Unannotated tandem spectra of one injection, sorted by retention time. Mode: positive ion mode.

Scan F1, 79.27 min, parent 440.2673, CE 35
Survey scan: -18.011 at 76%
High (over 50%):
422.3758
Mid (10 to 50%):
318.2283	353.2296	371.3809	386.4432	410.4574	421.7510	431.3330
Low (up to 10%):
159.0727	178.0580	255.3053	329.2417	336.9544	391.4422

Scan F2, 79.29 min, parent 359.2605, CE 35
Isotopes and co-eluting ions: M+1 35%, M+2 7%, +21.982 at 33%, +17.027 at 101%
High (over 50%):
341.1969
Mid (10 to 50%):
251.2427
Low (up to 10%):
265.1862	323.3832

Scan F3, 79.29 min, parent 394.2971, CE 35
High (over 50%):
341.2977	345.2509	353.2066	376.4298	378.7054
Mid (10 to 50%):
241.9755	250.3054	271.0767	323.2859	348.0196	357.9904	359.0463	361.9575	377.2963

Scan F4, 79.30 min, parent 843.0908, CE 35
High (over 50%):
380.0375	578.4437	596.3035	713.2720	720.2199	731.0633	796.8546	825.5206	826.9692
Mid (10 to 50%):
254.9877	487.0574	526.2244	662.1530	822.3911

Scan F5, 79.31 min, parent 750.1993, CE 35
High (over 50%):
440.2307	473.1169	556.5986	563.7938	714.1431	723.1491	732.1121	738.7886
Mid (10 to 50%):
544.2802	589.5687	666.0876	704.2869	711.7443	740.4548

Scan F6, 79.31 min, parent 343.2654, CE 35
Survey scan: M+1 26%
High (over 50%):
326.2737
Low (up to 10%):
313.1683	325.2654	327.2205

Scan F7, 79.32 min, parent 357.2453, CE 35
High (over 50%):
341.3571
Mid (10 to 50%):
251.1924
Low (up to 10%):
265.3125	313.2466	323.2346

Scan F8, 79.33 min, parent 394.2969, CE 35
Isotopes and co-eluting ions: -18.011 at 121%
High (over 50%):
376.2803	377.3235	384.9453
Mid (10 to 50%):
186.9948	223.1385	231.9392	337.4063	340.8731	358.1973
Low (up to 10%):
142.8371	236.9506	282.2191	312.0849	317.0878

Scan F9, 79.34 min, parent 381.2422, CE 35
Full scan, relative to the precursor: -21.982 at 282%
High (over 50%):
363.2722
Mid (10 to 50%):
364.2201
Low (up to 10%):
229.1219	271.2652	319.0271	340.2673	343.1092

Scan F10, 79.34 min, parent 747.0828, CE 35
High (over 50%):
728.3151	738.9203
Mid (10 to 50%):
357.4276	377.0085	400.1168	434.4359	531.5782	618.9699	671.6010	683.1387	708.2155	712.4833	729.3436	731.1458

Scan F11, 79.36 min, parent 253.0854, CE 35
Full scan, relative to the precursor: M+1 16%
High (over 50%):
151.0144	225.1366	235.1423
Mid (10 to 50%):
141.0299	165.0276	197.0587	199.0796	217.0535	238.1642
Low (up to 10%):
151.9381	160.9251	168.9504	179.0867	209.0873

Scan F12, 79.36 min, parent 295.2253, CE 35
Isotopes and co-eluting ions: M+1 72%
High (over 50%):
279.1567
Low (up to 10%):
183.0579	239.0390	261.3010

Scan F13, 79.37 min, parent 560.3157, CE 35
High (over 50%):
541.6459
Mid (10 to 50%):
234.0485	273.1989	349.8679	476.0932	493.2823	495.1680	498.2819	514.5444	525.3023	543.3045	545.3228	560.3201
Low (up to 10%):
496.8135

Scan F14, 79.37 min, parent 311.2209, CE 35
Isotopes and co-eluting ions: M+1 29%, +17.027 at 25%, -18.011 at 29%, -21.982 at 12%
High (over 50%):
295.1703
Mid (10 to 50%):
266.9384
Low (up to 10%):
207.1097	277.0745

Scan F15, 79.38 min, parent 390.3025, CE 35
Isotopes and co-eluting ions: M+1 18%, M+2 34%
High (over 50%):
341.2834
Mid (10 to 50%):
358.7873
Low (up to 10%):
355.3046	372.4056

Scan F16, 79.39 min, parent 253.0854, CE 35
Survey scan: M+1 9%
High (over 50%):
151.0099	225.1802	235.0656
Mid (10 to 50%):
106.9377	111.0697	129.0536	136.9278	170.8578	197.1490	207.1538	211.1357	238.0377
Low (up to 10%):
154.9202	179.0324

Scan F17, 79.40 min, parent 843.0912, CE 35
High (over 50%):
820.1141	825.2479
Mid (10 to 50%):
339.8727	799.0497	799.9496	801.4479	803.7741	824.1382
Low (up to 10%):
419.3827	663.6896	738.1725	809.0410

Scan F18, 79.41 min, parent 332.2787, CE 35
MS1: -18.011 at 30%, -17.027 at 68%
High (over 50%):
314.0677	315.1227
Mid (10 to 50%):
182.8740	184.9924	189.1757	209.2619	215.2708	233.9707	279.2490	282.8236	289.1205	290.9639	296.3416	297.2770

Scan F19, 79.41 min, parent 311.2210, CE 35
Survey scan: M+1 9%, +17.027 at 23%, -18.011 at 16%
High (over 50%):
295.1552
Mid (10 to 50%):
183.0751	225.2067	267.1317	277.2410
Low (up to 10%):
200.9844	226.9568	249.1902	252.0172	276.1913	300.1394

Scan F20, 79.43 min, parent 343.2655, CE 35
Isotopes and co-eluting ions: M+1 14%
High (over 50%):
325.2830

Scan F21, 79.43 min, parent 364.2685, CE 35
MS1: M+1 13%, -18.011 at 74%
High (over 50%):
346.2100
Mid (10 to 50%):
113.0900	147.1479	150.8608	177.2024	185.1899	191.0809	219.2200	224.9522	328.8503	332.8112	347.2245	354.8875
Low (up to 10%):
314.7886

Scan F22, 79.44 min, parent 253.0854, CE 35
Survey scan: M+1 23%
High (over 50%):
151.0368	235.2039
Mid (10 to 50%):
148.9621	195.1724	197.0293	217.1359	225.1610	238.2565
Low (up to 10%):
112.8819	120.9310	162.9078	199.1740	231.9722	239.2189

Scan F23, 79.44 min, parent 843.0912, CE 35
High (over 50%):
761.3257	792.8331	806.8989
Mid (10 to 50%):
411.1586	445.2770	689.3728	713.3594	721.9582	734.8098	755.7295	794.7173	796.4773	812.8287	825.5319

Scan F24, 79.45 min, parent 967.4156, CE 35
High (over 50%):
455.1488	947.9052
Mid (10 to 50%):
633.4392	777.4047	913.3770

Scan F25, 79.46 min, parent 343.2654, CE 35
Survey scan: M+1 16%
High (over 50%):
325.2296

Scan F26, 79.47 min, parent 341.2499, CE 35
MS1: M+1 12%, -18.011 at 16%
High (over 50%):
323.2706
Low (up to 10%):
247.3012

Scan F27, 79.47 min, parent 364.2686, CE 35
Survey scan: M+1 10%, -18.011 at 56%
High (over 50%):
346.0018
Mid (10 to 50%):
141.1121	149.1468	197.1246	277.2433	297.1144	328.7960	347.0381
Low (up to 10%):
111.1054	133.0406	135.0629	237.2986	295.1107	311.2497

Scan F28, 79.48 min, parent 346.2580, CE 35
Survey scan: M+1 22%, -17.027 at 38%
High (over 50%):
328.1758
Mid (10 to 50%):
183.0658	224.9385	253.2216	275.3282	279.1309	293.1921	310.3586	311.2821	329.1111
Low (up to 10%):
137.1089	235.2668	296.9861	315.2235

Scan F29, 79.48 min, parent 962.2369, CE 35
High (over 50%):
630.4195	825.6381	830.8848	844.9457	899.3906	925.9539
Mid (10 to 50%):
515.4579	801.4956	824.8380	940.7559

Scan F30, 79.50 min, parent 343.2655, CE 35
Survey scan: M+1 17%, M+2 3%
High (over 50%):
325.2577

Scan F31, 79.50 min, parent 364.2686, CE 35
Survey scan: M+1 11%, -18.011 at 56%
High (over 50%):
346.1584
Mid (10 to 50%):
126.9670	136.9446	304.7086	315.0896	329.1056
Low (up to 10%):
147.0800	149.1416	178.9626	237.2963	253.8462	262.1458	295.2870	347.2621

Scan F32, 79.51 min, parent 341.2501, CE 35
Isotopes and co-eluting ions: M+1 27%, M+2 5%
High (over 50%):
323.2390

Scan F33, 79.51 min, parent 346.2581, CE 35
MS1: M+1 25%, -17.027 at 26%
High (over 50%):
328.2665
Mid (10 to 50%):
190.8077	238.9161	275.2308	279.3161	293.3564	297.2123	315.0857	329.0718
Low (up to 10%):
156.9652	199.1435	235.1176	247.2379	267.2596

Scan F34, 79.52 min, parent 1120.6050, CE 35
High (over 50%):
990.1627
Mid (10 to 50%):
473.4336	668.6334	759.0048	767.0643

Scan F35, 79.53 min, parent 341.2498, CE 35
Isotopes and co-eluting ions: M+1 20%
High (over 50%):
323.2659
Low (up to 10%):
247.2751

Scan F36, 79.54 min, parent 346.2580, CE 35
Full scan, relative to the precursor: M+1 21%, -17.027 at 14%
High (over 50%):
293.3557	310.1233	328.1883	329.0739
Mid (10 to 50%):
191.0066	211.1646	235.1096	241.2542	269.2277	275.1960	294.9670	310.8982	314.9219	318.3381

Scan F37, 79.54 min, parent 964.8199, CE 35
High (over 50%):
372.0980	761.1281	926.4636	957.0877
Mid (10 to 50%):
610.0864	727.0778	757.7077	816.5416	845.7621	872.2390	929.4388	946.7548

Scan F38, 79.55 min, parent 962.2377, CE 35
High (over 50%):
313.6006	761.1780

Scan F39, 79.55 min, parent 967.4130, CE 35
High (over 50%):
789.7401	950.6292	956.9437
Mid (10 to 50%):
533.3757	809.4672	916.3079	931.2999
Low (up to 10%):
920.8726

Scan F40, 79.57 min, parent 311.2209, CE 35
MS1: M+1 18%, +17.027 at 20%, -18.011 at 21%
High (over 50%):
293.1678
Mid (10 to 50%):
275.2464
Low (up to 10%):
253.1349

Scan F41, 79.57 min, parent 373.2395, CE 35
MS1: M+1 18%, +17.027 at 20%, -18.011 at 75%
High (over 50%):
283.2676	355.2852
Mid (10 to 50%):
279.2984	281.3055	284.3362	337.1791
Low (up to 10%):
134.8474	225.1837	229.0971	265.0719	317.2003	327.2597	338.9123	356.4142

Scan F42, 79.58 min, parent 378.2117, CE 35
High (over 50%):
360.3323	361.1383
Mid (10 to 50%):
110.9757	131.0499	150.8522	171.1780	244.7361	258.2092	307.1522	339.3249	342.8505	345.4100	374.8648	376.6907

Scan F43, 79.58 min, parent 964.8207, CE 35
High (over 50%):
777.7586	956.0112
Mid (10 to 50%):
516.1517	898.1619	917.9282

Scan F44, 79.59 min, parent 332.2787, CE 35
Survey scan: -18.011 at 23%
High (over 50%):
314.1775
Mid (10 to 50%):
197.1386	199.0447	220.2707	221.2356	243.1555	251.2560	253.1736	265.2820	272.3040	282.7831	297.0849	323.2057	328.0674

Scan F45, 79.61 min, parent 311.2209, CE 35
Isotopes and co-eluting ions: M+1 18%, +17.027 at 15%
High (over 50%):
293.1819
Mid (10 to 50%):
275.2422
Low (up to 10%):
251.1829	253.2047	267.1098

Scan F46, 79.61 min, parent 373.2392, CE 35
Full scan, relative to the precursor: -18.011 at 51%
High (over 50%):
283.3536	355.2346
Mid (10 to 50%):
265.2067	281.3278	327.2588	337.3652
Low (up to 10%):
133.0860	172.0442	173.0197	207.1616	226.8525	331.7515	341.2521	357.8326

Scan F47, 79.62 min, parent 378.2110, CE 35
High (over 50%):
360.2360
Mid (10 to 50%):
123.1401	131.0056	135.0346	145.1819	169.9651	230.8234	249.1083	264.1663	288.9105	290.1253	292.6862	361.1145	369.1187

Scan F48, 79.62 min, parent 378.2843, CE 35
High (over 50%):
343.0294	360.1213	361.2290
Mid (10 to 50%):
123.0275	205.0612	210.8664	216.2472	248.0560	250.0775	288.8497	311.0520	320.2560	341.7772	347.0427

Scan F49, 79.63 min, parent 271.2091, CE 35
High (over 50%):
253.1371
Low (up to 10%):
128.9758	147.1035	157.0301	171.0716	193.1506	211.2088

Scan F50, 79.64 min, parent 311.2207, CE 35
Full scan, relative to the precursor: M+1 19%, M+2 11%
High (over 50%):
293.2290
Mid (10 to 50%):
275.2863
Low (up to 10%):
253.0626

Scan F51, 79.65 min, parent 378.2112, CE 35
High (over 50%):
360.0689	361.0027
Mid (10 to 50%):
127.0442	167.1058	180.9830	228.0882	273.0760	289.2235	295.1703	319.0827	340.6538
Low (up to 10%):
156.8305	251.0756	329.2155

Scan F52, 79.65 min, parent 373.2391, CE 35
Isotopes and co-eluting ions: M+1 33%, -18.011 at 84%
High (over 50%):
283.3273	355.2398
Mid (10 to 50%):
279.2216	281.3151	327.2070	337.2923
Low (up to 10%):
171.1091	185.1343	187.0684	215.0419	265.3277	290.8773	356.2018	363.9547

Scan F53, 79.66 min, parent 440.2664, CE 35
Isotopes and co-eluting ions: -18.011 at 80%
High (over 50%):
235.1952	242.9710	395.2627	422.0891
Mid (10 to 50%):
130.8224	174.1506	361.6887	409.1920

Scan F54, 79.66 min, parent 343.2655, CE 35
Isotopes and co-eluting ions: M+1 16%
High (over 50%):
326.1636
Low (up to 10%):
295.0963	308.3812	313.0753	327.1640

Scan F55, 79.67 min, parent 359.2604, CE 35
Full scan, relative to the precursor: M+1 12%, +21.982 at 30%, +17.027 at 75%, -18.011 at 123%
High (over 50%):
341.2144
Mid (10 to 50%):
251.2776
Low (up to 10%):
265.3066	315.3085	323.3059

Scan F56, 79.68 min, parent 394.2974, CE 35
High (over 50%):
376.2879	377.1308
Mid (10 to 50%):
147.0812	148.9240	225.1989	237.1201	238.2189	296.2025	334.2578	341.2245	353.0341	358.8440
Low (up to 10%):
318.0602	345.1738

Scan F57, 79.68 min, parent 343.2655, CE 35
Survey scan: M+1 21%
High (over 50%):
326.2585
Low (up to 10%):
313.1254

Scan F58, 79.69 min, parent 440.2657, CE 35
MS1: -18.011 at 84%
High (over 50%):
422.1723
Mid (10 to 50%):
155.0828	273.2830	353.2339	371.3849	377.2500	386.6945	399.3834	404.7053	423.2422
Low (up to 10%):
186.9261	219.0087	285.0121	316.0612

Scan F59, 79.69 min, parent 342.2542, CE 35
High (over 50%):
324.3019
Mid (10 to 50%):
293.2761	323.2893
Low (up to 10%):
306.7064	311.0850	325.0865

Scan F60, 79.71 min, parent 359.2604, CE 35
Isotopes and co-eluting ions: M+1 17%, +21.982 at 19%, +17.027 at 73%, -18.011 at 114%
High (over 50%):
341.2396
Low (up to 10%):
265.2769	315.2190

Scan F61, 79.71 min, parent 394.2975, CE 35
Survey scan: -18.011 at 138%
High (over 50%):
376.3200
Mid (10 to 50%):
201.1655	316.9786	341.3130	345.3059	353.3247	363.4040	377.3944
Low (up to 10%):
173.1050	191.1742	271.2263	296.1249	343.2144	365.9447

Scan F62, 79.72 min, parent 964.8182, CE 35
High (over 50%):
910.6435	949.7549
Mid (10 to 50%):
397.4286	862.1836	864.2110	918.2209
Low (up to 10%):
614.7061

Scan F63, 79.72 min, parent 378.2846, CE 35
High (over 50%):
360.2911
Mid (10 to 50%):
151.0198	337.3569	361.0667
Low (up to 10%):
116.9955	121.0197	139.1266	141.1468	147.1020	161.0644	220.2162	227.1009	290.3190	342.9247

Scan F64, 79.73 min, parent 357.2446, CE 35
High (over 50%):
338.7508
Mid (10 to 50%):
173.1750	215.0665	245.1199	263.2258	285.0416	287.0980	311.2978	321.3914	347.7614
Low (up to 10%):
120.8556	136.9677	203.0553	207.0913

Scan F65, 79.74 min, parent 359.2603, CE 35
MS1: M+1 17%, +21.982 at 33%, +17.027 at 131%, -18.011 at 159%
High (over 50%):
341.1739
Low (up to 10%):
247.2513	251.2105	265.3288

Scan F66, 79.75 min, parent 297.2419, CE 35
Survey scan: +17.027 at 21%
High (over 50%):
279.1361
Mid (10 to 50%):
239.2864	261.1707
Low (up to 10%):
210.9868

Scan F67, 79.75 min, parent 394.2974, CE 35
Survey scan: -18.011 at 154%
High (over 50%):
376.2529	377.2717
Mid (10 to 50%):
161.1147	341.1956	353.1409	371.2238
Low (up to 10%):
179.9384	254.8076	269.2827	285.1125	336.3402

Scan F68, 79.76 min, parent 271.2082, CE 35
High (over 50%):
253.1208
Low (up to 10%):
128.9195	143.0159	157.0459	171.0451	193.1510	211.2143	229.1196

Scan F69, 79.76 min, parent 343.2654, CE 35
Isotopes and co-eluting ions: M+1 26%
High (over 50%):
326.1994
Low (up to 10%):
295.3465	308.3731	313.1947	327.2260

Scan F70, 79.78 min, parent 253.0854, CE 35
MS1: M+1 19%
High (over 50%):
151.0467	235.2012
Mid (10 to 50%):
94.9624	140.8912	152.0021	174.9890	183.1257	197.1655	209.1131	212.0854	238.1373
Low (up to 10%):
130.9432	167.0883	211.0457

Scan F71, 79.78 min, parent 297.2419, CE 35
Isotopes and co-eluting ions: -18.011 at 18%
High (over 50%):
279.1698
Low (up to 10%):
211.1226	221.1830	239.1340

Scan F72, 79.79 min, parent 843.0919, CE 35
High (over 50%):
387.1943	704.8965	746.5671	804.0417
Mid (10 to 50%):
379.3994	481.0565	495.2456	688.8837	721.3722	727.5967
Low (up to 10%):
800.4332

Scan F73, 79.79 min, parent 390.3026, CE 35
High (over 50%):
341.2312
Mid (10 to 50%):
359.1582

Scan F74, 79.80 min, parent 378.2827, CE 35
High (over 50%):
360.2133	361.2803
Mid (10 to 50%):
159.1065	165.0082	170.9792	183.1943	288.9426	318.2831	319.2360	329.0947	334.3249	341.3393	343.1133	346.9815

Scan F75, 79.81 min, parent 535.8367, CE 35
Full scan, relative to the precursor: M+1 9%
High (over 50%):
369.8878	413.0095	503.2246
Mid (10 to 50%):
250.9875	348.3573	399.0616	450.4262	476.3531	481.0772	486.2338	492.2603	499.0236	501.4604	517.2241

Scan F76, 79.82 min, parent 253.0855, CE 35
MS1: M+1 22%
High (over 50%):
150.9287	225.0763	235.1195
Mid (10 to 50%):
134.9070	161.0430	166.8233	183.1115	193.1076	197.1237	211.1305	217.1921	238.1447
Low (up to 10%):
128.9666	209.1992

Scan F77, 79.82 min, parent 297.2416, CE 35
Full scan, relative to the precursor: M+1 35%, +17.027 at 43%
High (over 50%):
279.1516
Low (up to 10%):
197.0206	239.0980

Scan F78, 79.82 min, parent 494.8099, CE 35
High (over 50%):
453.8160
Mid (10 to 50%):
333.1911	397.2515	439.1326	448.4260	458.8269	471.7823	472.9251	476.3836	477.1181
Low (up to 10%):
432.6526	434.4826	449.2767	479.8331

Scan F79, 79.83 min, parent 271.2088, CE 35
High (over 50%):
253.1958
Low (up to 10%):
147.0332	157.0614	171.0631	193.2323	211.1084

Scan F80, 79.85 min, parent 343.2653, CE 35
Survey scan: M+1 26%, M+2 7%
High (over 50%):
325.2800

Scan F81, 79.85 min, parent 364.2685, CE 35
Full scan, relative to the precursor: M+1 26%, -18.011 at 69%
High (over 50%):
346.0452
Mid (10 to 50%):
126.9904	129.0336	149.0058	154.9717	183.0215	269.0089	287.0383	297.2041	328.9116	347.1597	351.3302
Low (up to 10%):
153.0578	193.2298

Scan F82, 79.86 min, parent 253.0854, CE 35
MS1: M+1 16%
High (over 50%):
151.0805	235.2588
Mid (10 to 50%):
196.9975	207.2433	225.1216
Low (up to 10%):
110.9716	129.1012	133.0450	137.0157	144.0981	152.1893	183.1115	195.1064	237.8521

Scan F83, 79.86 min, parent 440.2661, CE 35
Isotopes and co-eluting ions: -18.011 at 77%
High (over 50%):
422.1548
Mid (10 to 50%):
134.9294	166.9714	168.8675	183.0656	213.0829	277.2353	343.2989	351.1704	382.9584	386.8346	411.4381	424.1272
Low (up to 10%):
294.9018

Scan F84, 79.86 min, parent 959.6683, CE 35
High (over 50%):
281.8713	298.1886	553.0571	895.6576
Mid (10 to 50%):
439.9050	572.5104	878.1882	900.4576	901.9336	922.9943

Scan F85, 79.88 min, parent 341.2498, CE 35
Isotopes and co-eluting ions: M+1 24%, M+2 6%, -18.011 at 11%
High (over 50%):
323.2712

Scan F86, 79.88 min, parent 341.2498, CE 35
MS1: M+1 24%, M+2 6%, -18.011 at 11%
High (over 50%):
325.2229

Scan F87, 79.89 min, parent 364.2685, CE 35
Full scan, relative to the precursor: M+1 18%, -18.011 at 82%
High (over 50%):
346.0505	346.8710
Mid (10 to 50%):
124.9763	135.0601	151.0795	159.1246	177.1143	183.1566	223.2010	310.2284	315.1236	323.3284	327.9082	328.8459

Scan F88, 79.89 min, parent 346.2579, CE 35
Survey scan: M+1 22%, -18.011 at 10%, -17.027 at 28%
High (over 50%):
328.2685
Mid (10 to 50%):
227.2410	233.2289	253.3174	275.3270	293.0683	297.0334	310.2805	311.0304	315.3461	329.0573
Low (up to 10%):
155.0720	223.1125	239.1609

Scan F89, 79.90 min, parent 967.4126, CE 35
High (over 50%):
780.8471	877.4735
Mid (10 to 50%):
510.3569	722.4047	859.5430	934.9080

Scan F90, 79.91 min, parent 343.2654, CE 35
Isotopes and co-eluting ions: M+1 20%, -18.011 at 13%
High (over 50%):
325.2723

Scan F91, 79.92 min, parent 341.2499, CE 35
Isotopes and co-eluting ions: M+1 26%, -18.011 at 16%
High (over 50%):
323.2947

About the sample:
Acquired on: LTQ-FT (Thermo Fisher Scientific)
Run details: a blank or control run
Study: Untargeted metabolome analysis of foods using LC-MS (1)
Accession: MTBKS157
